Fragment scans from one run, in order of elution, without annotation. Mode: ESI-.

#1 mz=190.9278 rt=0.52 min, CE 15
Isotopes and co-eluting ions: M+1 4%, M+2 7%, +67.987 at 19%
67.6847 <41> / 75.9958 <43> / 94.4231 <41> / 146.8723 <100> / 184.6344 <33>

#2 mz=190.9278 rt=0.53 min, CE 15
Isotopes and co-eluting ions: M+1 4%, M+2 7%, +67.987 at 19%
67.0163 <79> / 102.9471 <70> / 102.9510 <49> / 125.8986 <54> / 147.9011 <68> / 149.0227 <100>

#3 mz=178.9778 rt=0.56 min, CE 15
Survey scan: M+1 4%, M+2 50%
58.9112 <56> / 134.9861 <37> / 136.9818 <100> / 146.9030 <46>

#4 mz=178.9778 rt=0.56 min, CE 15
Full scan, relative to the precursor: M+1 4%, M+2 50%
59.0486 <88> / 92.9932 <100>

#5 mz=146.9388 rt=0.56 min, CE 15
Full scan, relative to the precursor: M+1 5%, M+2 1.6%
85.0490 <100> / 102.9469 <94>

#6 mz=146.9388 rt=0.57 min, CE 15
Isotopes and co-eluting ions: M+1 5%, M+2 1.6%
83.0138 <100>

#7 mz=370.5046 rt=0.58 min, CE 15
92.0327 <100> / 197.0410 <49> / 206.0063 <21> / 213.8868 <19> / 215.8304 <19> / 242.8728 <48> / 249.8726 <59> / 307.8458 <30> / 318.0517 <51> / 326.8689 <40>

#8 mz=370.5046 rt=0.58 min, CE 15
130.9672 <38> / 148.9106 <38> / 160.0385 <100> / 326.9811 <50> / 328.9935 <45> / 335.7787 <67>

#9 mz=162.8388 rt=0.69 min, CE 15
119.1006 <18> / 154.0880 <19> / 162.8394 <100>

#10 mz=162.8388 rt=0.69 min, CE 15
82.8336 <16> / 106.0249 <12> / 162.8407 <100>

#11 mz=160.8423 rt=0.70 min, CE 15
51.9576 <23> / 94.0289 <15> / 124.9925 <17> / 135.0036 <55> / 143.8636 <43> / 160.8403 <100>

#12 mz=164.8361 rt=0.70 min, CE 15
70.5435 <79> / 164.8366 <100>

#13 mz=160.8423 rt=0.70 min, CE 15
62.9587 <90> / 99.9596 <12> / 141.8678 <42> / 142.8882 <13> / 160.8411 <100>

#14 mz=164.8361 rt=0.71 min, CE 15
145.8608 <100>

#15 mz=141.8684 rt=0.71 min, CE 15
76.2647 <77> / 78.1220 <85> / 78.1939 <100> / 89.8126 <42> / 93.6447 <40> / 93.9871 <47> / 109.6767 <47> / 119.7733 <77> / 131.5195 <42>

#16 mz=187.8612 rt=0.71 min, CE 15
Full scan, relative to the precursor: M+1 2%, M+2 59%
58.9600 <30> / 122.9027 <41> / 141.8681 <57> / 142.1641 <23> / 143.8642 <100>

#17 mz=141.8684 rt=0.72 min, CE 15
89.0195 <100>

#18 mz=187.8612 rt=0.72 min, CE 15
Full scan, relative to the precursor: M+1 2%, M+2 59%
103.0164 <100> / 115.0222 <62> / 141.8672 <62> / 142.1486 <88> / 145.8614 <66>

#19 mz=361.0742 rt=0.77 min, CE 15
96.9723 <88> / 103.9646 <48> / 115.0369 <44> / 144.0495 <62> / 216.0139 <17> / 218.8828 <30> / 227.8634 <19> / 254.0272 <36> / 277.7630 <18> / 284.1281 <17> / 325.2637 <31> / 330.6864 <39> / 350.4086 <35> / 361.0739 <100>

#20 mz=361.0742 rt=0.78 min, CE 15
78.9591 <20> / 115.0370 <31> / 144.0491 <100> / 200.2369 <18> / 214.2481 <18> / 216.0232 <48> / 240.1664 <54> / 243.2168 <12> / 268.0370 <16> / 268.9436 <11> / 269.2293 <19> / 284.1906 <11> / 308.9898 <22> / 361.0735 <56>

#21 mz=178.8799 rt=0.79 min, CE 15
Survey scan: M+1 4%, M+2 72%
50.9726 <38> / 114.9356 <52> / 116.9347 <64> / 139.0006 <100> / 143.8965 <51> / 148.9371 <29> / 155.0555 <45> / 161.8001 <36> / 178.8816 <51>

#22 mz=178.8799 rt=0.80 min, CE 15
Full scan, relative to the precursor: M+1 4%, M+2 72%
114.9352 <100> / 115.0824 <57> / 116.9334 <17> / 117.8343 <18> / 117.9406 <48> / 178.8793 <72>

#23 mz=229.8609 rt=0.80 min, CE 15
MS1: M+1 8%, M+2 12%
64.9789 <10> / 76.8999 <16> / 79.9229 <21> / 86.1218 <9> / 110.9400 <6> / 141.0005 <5> / 155.1653 <11> / 165.9158 <100> / 166.1623 <5> / 166.9173 <18> / 171.0495 <8> / 196.9072 <18> / 229.8606 <81>

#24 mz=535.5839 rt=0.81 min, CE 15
78.9591 <43> / 128.0345 <20> / 134.0482 <21> / 135.0592 <23> / 158.9246 <75> / 272.9574 <61> / 339.0713 <27> / 345.3443 <18> / 357.0855 <27> / 389.0596 <22> / 408.0097 <100> / 426.0183 <37> / 535.5814 <97> / 535.5910 <32>

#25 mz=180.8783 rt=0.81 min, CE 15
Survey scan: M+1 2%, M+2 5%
116.9334 <35> / 119.9328 <24> / 148.8974 <30> / 148.9017 <100> / 180.8775 <79>

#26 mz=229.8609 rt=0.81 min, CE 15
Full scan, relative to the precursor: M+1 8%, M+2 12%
59.9951 <13> / 74.9911 <11> / 116.0190 <8> / 132.9809 <6> / 137.9367 <11> / 165.9172 <100> / 171.0487 <17> / 171.0810 <6> / 178.9083 <9> / 194.9229 <11> / 212.9335 <29> / 229.8618 <34>

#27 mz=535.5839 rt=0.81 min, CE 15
78.9593 <29> / 128.0337 <53> / 134.0478 <36> / 191.0112 <20> / 210.0890 <18> / 272.9589 <21> / 339.0746 <26> / 346.0571 <21> / 371.0491 <44> / 408.0103 <100> / 426.0234 <32> / 451.0174 <24> / 526.0757 <28> / 535.5847 <50>

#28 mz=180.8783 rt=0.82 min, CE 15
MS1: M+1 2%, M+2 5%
116.9331 <100> / 121.0286 <21> / 137.0255 <29> / 180.8772 <33>

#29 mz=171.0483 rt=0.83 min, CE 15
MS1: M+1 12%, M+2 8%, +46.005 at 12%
74.9937 <65> / 100.0126 <41> / 111.0459 <97> / 125.0435 <73> / 129.0552 <43> / 129.0911 <89> / 132.9955 <43> / 134.9565 <59> / 136.9373 <68> / 136.9421 <62> / 152.9684 <100> / 154.0390 <65> / 154.9476 <70>

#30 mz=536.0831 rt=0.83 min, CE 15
78.9874 <29> / 96.9699 <30> / 128.0372 <62> / 158.9265 <68> / 210.0865 <30> / 272.9580 <50> / 339.0774 <49> / 408.0114 <100> / 426.0230 <33> / 451.0122 <48> / 469.0294 <43> / 526.0811 <46> / 526.5794 <31> / 536.0887 <30>

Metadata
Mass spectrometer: Waters SYNAPT G2-S
